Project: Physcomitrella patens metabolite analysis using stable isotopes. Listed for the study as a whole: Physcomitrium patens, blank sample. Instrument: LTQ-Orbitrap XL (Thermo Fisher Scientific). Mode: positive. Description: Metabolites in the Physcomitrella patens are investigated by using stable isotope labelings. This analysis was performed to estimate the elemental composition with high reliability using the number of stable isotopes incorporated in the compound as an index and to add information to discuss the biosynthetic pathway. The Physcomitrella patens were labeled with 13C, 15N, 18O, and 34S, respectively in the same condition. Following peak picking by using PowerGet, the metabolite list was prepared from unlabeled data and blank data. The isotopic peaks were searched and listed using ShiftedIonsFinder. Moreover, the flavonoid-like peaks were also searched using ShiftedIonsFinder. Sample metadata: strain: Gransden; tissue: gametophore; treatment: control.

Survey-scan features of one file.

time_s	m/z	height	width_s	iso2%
2727	601.426	1.9e5	29	11
2729	935.575	1.7e5	12	19
2731	528.412	5.1e5	15	4
2731	267.173	1.6e5	15	-
2734	715.444	1.4e5	15	-
2734	553.390	1.4e5	12	-
2736	708.418	1.9e5	17	10
2739	959.576	4.3e5	13	17
2739	797.522	1.7e5	13	-
2744	484.386	7.2e5	15	3
2744	475.328	2.2e5	13	-
2744	467.360	1.3e5	15	-
2751	839.482	1.7e5	17	13
2751	874.519	1.4e5	20	12
2754	316.286	3.2e5	15	-
2754	816.549	1.6e5	35	13
2756	691.444	8.3e5	12	10
2756	529.391	8.3e5	12	6
2756	888.535	6.2e5	12	15
2756	853.498	3.6e5	12	12
2756	423.333	2.4e5	12	-
2756	715.444	1.7e5	15	-
2756	553.391	1.6e5	15	6
2756	912.535	1.5e5	15	14
2756	407.260	1.5e5	15	-
2756	871.508	1.4e5	15	14
2756	815.482	1.3e5	17	11
2761	729.423	2.6e5	12	-
2766	565.406	3.3e5	12	10
2766	617.422	2.4e5	24	-
2768	743.475	4.3e5	12	10
2768	379.307	3.5e5	12	-
2768	424.365	2.4e5	14	-
2768	410.349	1.5e5	12	-
2768	401.289	1.5e5	12	-
2768	796.523	1.3e5	12	23
2776	277.217	1.3e5	14	-
2780	309.222	4.1e5	17	2
2783	352.307	7.2e5	12	-
2783	335.280	5.3e5	14	-
2783	380.338	2.8e5	12	-
2783	705.423	2.7e5	14	7
2783	366.323	1.7e5	14	-
2783	810.494	1.6e5	14	-
2783	357.262	1.4e5	14	-
2785	608.394	6.4e5	14	4
2785	319.228	4.8e5	12	-
2785	656.403	1.4e5	46	-
2788	291.254	3.4e5	12	-
2788	308.281	3.3e5	12	-
2788	650.405	1.9e5	14	-
2790	729.424	2.4e5	15	-
2790	975.572	2.0e5	15	15
2792	331.285	1.6e5	15	-
2797	287.234	1.8e5	87	-
2800	658.419	1.3e5	17	11
2803	818.565	4.9e5	22	13
2803	783.528	2.0e5	25	13
2803	607.386	1.5e5	12	-
2805	364.271	6.2e5	15	-
2805	347.244	3.2e5	15	-
2805	765.517	2.3e5	22	12
2805	392.302	1.8e5	15	-
2805	625.397	1.6e5	12	-
2805	869.493	1.4e5	15	-
2807	698.442	2.6e5	17	10
2810	665.428	1.8e5	29	-
2810	647.418	1.5e5	27	-
2810	632.403	1.4e5	21	-
2812	786.494	2.0e5	14	9
2821	341.095	2.6e5	9	-
2821	581.401	1.5e5	11	-
2821	416.235	1.4e5	7	-
2828	961.601	6.3e5	12	18
2828	800.552	1.3e5	7	-
2838	674.449	3.6e5	16	7
2840	339.350	4.7e5	47	-
2840	985.604	3.0e5	14	19
2844	601.434	6.9e5	23	11
2844	618.437	6.7e5	26	10
2844	565.412	3.5e5	14	10
2856	635.439	1.8e5	35	8
2856	984.660	1.7e5	17	20
2856	967.633	1.3e5	24	17
2858	660.440	7.6e5	17	-
2858	745.498	5.3e5	17	12
2858	607.392	3.7e5	17	20
2858	583.443	1.6e5	14	9
2858	622.416	1.5e5	19	-
2861	625.403	3.8e5	17	7
2868	814.541	2.2e5	14	-
2868	663.419	2.1e5	12	9
2868	501.364	1.7e5	12	-
2870	756.490	3.6e5	17	11
2873	634.416	3.4e5	17	-
2873	702.443	2.3e5	14	9
2875	335.241	2.4e5	17	-
2875	417.284	1.5e5	25	-
2877	298.278	1.3e5	15	-
2880	977.595	2.5e5	17	16
2880	662.447	1.8e5	15	7
2885	826.525	8.7e5	20	10
2885	629.433	3.8e5	20	-
2885	524.377	1.4e5	20	-
2885	467.378	1.4e5	20	-
2888	1001.594	1.7e5	15	19
2890	728.494	8.9e5	20	10
2893	814.540	1.3e5	15	-
2898	700.463	2.1e5	44	-
2898	615.411	1.7e5	129	-
2900	599.416	3.8e5	135	-
2903	279.162	6.9e5	15	-
2903	617.427	2.8e5	115	-
2903	149.025	2.6e5	15	-
2903	205.088	1.6e5	15	-
2905	583.421	6.2e5	15	9
2905	601.431	5.5e5	17	9
2905	618.434	3.2e5	17	8
2905	939.558	2.6e5	27	20
2905	565.410	2.3e5	15	10
2908	732.488	1.6e5	20	-
2918	826.524	4.2e5	18	10
2918	791.486	3.4e5	15	11
2920	761.491	2.0e5	15	-
2920	796.528	1.3e5	13	18
2925	383.262	7.0e5	18	3
2925	365.251	1.7e5	18	-
2930	704.492	3.8e5	20	10
2930	744.488	2.9e5	17	11
2930	689.432	2.6e5	15	-
2930	527.378	2.3e5	15	6
2930	724.470	2.0e5	13	12
2933	816.554	2.7e5	12	10
2933	349.277	2.3e5	23	-
2933	763.506	1.6e5	12	-
2933	868.585	1.5e5	36	14
2935	284.297	4.0e5	27	-
2935	417.283	1.3e5	17	-
2945	660.437	5.2e5	17	9
2945	585.456	2.7e5	12	6
2945	481.357	1.8e5	17	-
2945	800.559	1.5e5	14	10
2952	772.481	2.3e5	17	12
2955	892.583	4.4e5	19	16
2955	840.539	1.5e5	21	-
2955	739.445	1.3e5	19	-
2959	636.426	2.5e5	21	6
2962	287.236	4.1e5	122	-
2962	339.315	3.9e5	122	-
2962	866.565	1.4e5	16	-
2968	274.160	4.4e5	7	-
2968	172.134	2.8e5	11	-
2968	188.129	2.3e5	11	-
2975	226.163	2.9e5	11	-
2978	608.410	1.9e5	11	-
2978	565.413	1.3e5	44	-
2982	552.411	9.2e5	21	4
2987	814.544	1.4e5	21	-
2991	798.548	2.9e5	31	13
2994	170.161	4.9e5	51	-
2998	890.576	4.7e5	19	12
2998	773.532	1.8e5	12	12
3001	170.162	6.9e5	95	-
3001	287.237	5.5e5	106	-
3001	339.317	4.4e5	106	-
3001	660.434	2.9e5	16	7
3001	866.576	2.8e5	16	13
3001	776.485	2.0e5	16	12
3001	325.301	1.6e5	28	-
3001	831.538	1.4e5	14	12
3001	855.538	1.4e5	21	15
3003	172.136	5.2e5	14	-
3003	403.239	5.1e5	14	-
3003	763.511	3.9e5	23	13
3003	188.131	2.6e5	14	-
3003	391.269	1.9e5	16	-
3005	721.569	1.4e5	16	13
3010	617.429	7.2e5	35	8
3010	512.423	1.3e5	31	-
3012	797.531	3.0e5	12	-
3012	732.458	2.3e5	17	-
3020	506.261	6.0e5	14	6
3020	489.234	5.1e5	14	4
3020	534.292	2.4e5	14	6
3020	520.277	2.2e5	14	-
3020	573.304	1.6e5	14	-
3020	994.488	1.4e5	9	-
3020	559.288	1.3e5	12	-
3024	750.489	9.1e5	14	10
3024	553.396	7.5e5	14	7
3024	688.430	1.8e5	19	11
3024	771.418	1.6e5	11	7
3029	581.407	3.3e5	42	-
3029	361.257	2.6e5	18	4
3029	644.403	1.8e5	16	10
3033	700.472	2.1e5	11	-
3035	583.422	8.0e5	19	-
3035	615.412	2.8e5	42	-
3035	329.215	2.5e5	12	-
3035	694.474	1.5e5	23	7
3035	600.376	1.4e5	17	10
3040	712.471	3.6e5	21	9
3040	695.445	3.4e5	14	10
3043	666.442	1.9e5	24	8
3043	864.557	1.5e5	12	-
3048	691.449	4.5e5	12	9
3048	529.395	3.6e5	12	-
3048	796.530	2.8e5	12	-
3055	349.257	4.5e5	14	5
3055	619.443	4.4e5	15	8
3055	618.436	3.9e5	17	-
3055	814.534	3.2e5	34	17
3055	601.433	2.2e5	17	10
3055	868.590	1.5e5	17	13
3057	892.591	2.1e5	14	12
3057	839.542	1.7e5	10	-
3057	813.526	1.7e5	14	-
3057	848.564	1.6e5	14	13
3057	170.664	1.4e5	94	-
3060	163.154	2.6e5	64	-
3060	731.447	2.5e5	41	-
3060	187.154	1.3e5	90	-
3064	609.281	2.1e5	21	-
3064	427.384	1.5e5	56	-
3067	691.453	4.9e5	14	11
3067	529.397	3.7e5	14	-
3067	726.495	2.0e5	12	13
3071	344.321	1.8e5	14	-
3071	679.559	1.4e5	17	-
3074	748.474	1.9e5	31	11
3074	352.327	1.7e5	14	-
3074	702.548	1.7e5	42	-
3076	661.493	2.9e5	12	10
3076	637.493	1.9e5	17	11
3076	876.597	1.3e5	12	18
3079	799.549	8.3e5	15	-
3084	775.548	3.0e5	15	11
3086	765.527	1.5e5	12	13
3086	707.448	1.3e5	31	-
3088	800.564	5.3e5	10	11
3088	658.521	1.7e5	42	7
3091	336.331	4.0e5	29	-
3096	890.577	1.4e5	12	-
3098	601.435	4.7e5	14	11
3100	533.288	2.4e5	14	6
3100	587.476	1.6e5	14	8
3100	946.625	1.4e5	14	17
3100	749.532	1.4e5	14	-
3100	724.474	1.3e5	14	-
3103	352.327	4.0e5	23	-
3103	228.199	1.5e5	19	-
3105	638.449	3.0e5	33	6
3107	592.558	4.0e5	16	7
3107	263.241	2.8e5	11	-
3112	600.427	5.9e5	14	-
3112	570.467	3.4e5	42	-
3112	798.549	3.3e5	26	-
3114	583.424	5.9e5	28	-
3116	839.544	8.3e5	12	16
3116	874.582	6.5e5	12	15
3116	879.537	1.3e5	12	-
3116	677.489	1.3e5	12	-
3124	601.435	5.0e5	19	11
3124	815.543	3.5e5	21	16
3126	336.331	5.8e5	17	2
3126	526.440	3.3e5	44	4
3126	850.581	3.1e5	21	13
3128	617.430	7.6e5	24	-
3128	170.162	5.4e5	49	-
3128	614.494	2.7e5	42	6
3128	301.253	2.2e5	175	-
3128	163.154	1.9e5	46	-
3133	791.543	1.7e5	14	14
3133	826.581	1.6e5	14	-
3135	482.413	3.1e5	45	-
3135	780.538	1.4e5	10	-
3138	705.575	2.6e5	26	13
3138	392.277	1.3e5	14	-
3143	1014.653	1.5e5	12	16
3145	438.386	1.8e5	43	-
3155	872.566	5.3e5	13	12
3155	796.533	2.8e5	13	10
3155	855.539	2.2e5	13	16
3155	877.521	1.4e5	13	-
3163	663.464	2.2e5	68	12
3165	848.565	2.6e5	13	10
3165	391.291	1.8e5	23	-
3175	800.565	6.8e5	28	13
3175	708.523	5.1e5	71	13
3175	680.491	3.0e5	76	-
3175	695.510	2.0e5	69	-
3175	821.495	1.4e5	28	-
3178	750.534	3.4e5	71	-
3178	764.550	2.2e5	58	-
3186	401.290	7.7e5	18	4
3186	418.293	1.6e5	20	-
3186	601.435	1.3e5	40	-
3188	352.327	3.7e5	20	-
3191	751.537	1.8e5	64	-
3191	805.520	1.5e5	28	-
3191	776.245	1.4e5	38	37
3191	747.534	1.4e5	68	-
3193	607.265	6.6e5	12	10
3193	694.507	4.1e5	71	-
3201	702.489	2.1e5	15	9
3201	505.396	1.9e5	15	-
3203	664.474	1.7e5	13	-
3206	602.442	1.5e5	15	10
3216	672.535	1.5e5	25	8
3221	728.504	1.6e5	15	9
3228	650.447	2.8e5	74	-
3228	628.508	2.2e5	21	7
3233	798.546	8.5e5	14	11
3233	819.476	1.6e5	14	7
3233	803.502	1.6e5	14	13
3236	282.225	1.6e5	13	-
3244	615.412	6.9e5	48	-
3244	565.411	4.6e5	41	10
3244	181.124	3.1e5	12	-
3252	170.162	3.4e5	25	-
3252	540.453	2.2e5	20	4
3252	803.479	1.4e5	10	7
3254	617.426	6.5e5	14	11
3254	782.550	3.9e5	12	12
3254	747.512	2.5e5	12	12
3260	496.427	1.8e5	23	4
3262	435.295	3.6e5	41	4
3262	798.547	1.4e5	21	11
3268	602.436	2.0e5	21	-
3271	601.437	3.0e5	16	-
3279	282.221	1.4e5	14	-
3280	584.483	2.1e5	13	-
3282	256.268	8.7e5	15	1
3288	926.599	4.4e5	23	16
3290	585.461	2.1e5	19	7
3296	800.565	2.1e5	13	13
3301	996.642	1.3e5	29	13
3311	170.162	2.8e5	39	-
3321	563.560	1.9e5	13	9
3323	798.549	4.5e5	13	9
3323	803.505	1.4e5	16	10
3329	948.641	2.6e5	17	15
3353	784.570	8.5e5	19	13
3353	749.532	7.1e5	17	12
3353	587.477	6.8e5	17	9
3353	789.525	4.1e5	19	11
3353	805.499	3.3e5	17	8
3353	798.586	3.2e5	17	12
3353	854.613	1.9e5	17	12
3375	567.429	1.4e5	18	8
3385	1185.565	3.3e5	14	29
3387	615.268	1.4e5	20	8
3403	354.342	2.1e5	18	-
3405	765.527	5.2e5	17	11
3405	796.570	2.7e5	14	13
3407	583.424	7.6e5	24	10
3407	803.484	4.2e5	14	7
3407	771.658	3.6e5	10	-
3407	417.376	3.3e5	10	-
3407	623.417	1.7e5	16	-
3407	408.315	1.5e5	10	-
3409	244.195	4.8e5	15	-
3409	978.631	2.6e5	8	18
3409	601.436	2.2e5	23	10
3409	424.289	1.5e5	10	-
3411	339.317	8.0e5	7	-
3411	373.302	4.6e5	7	-
3411	170.162	3.6e5	64	-
3411	359.286	2.1e5	7	-
3413	167.015	8.7e5	5	-
3413	393.721	6.5e5	5	-
3413	139.990	5.3e5	5	-
3413	402.708	4.3e5	5	-
3413	125.988	3.9e5	5	-
3413	509.266	3.4e5	5	-
3413	102.036	3.2e5	5	-
3413	228.199	2.9e5	13	-
3413	181.991	2.8e5	5	-
3413	111.524	2.4e5	5	-
3413	500.279	2.3e5	5	-
3413	100.512	1.8e5	5	-
3413	143.961	1.6e5	5	-
3413	140.964	1.6e5	5	-
3413	140.998	1.6e5	5	-
3413	403.706	1.5e5	5	-
3413	411.729	1.5e5	5	-
3413	113.019	1.4e5	5	-
3413	344.702	1.3e5	5	-
3414	182.988	5.9e5	8	-
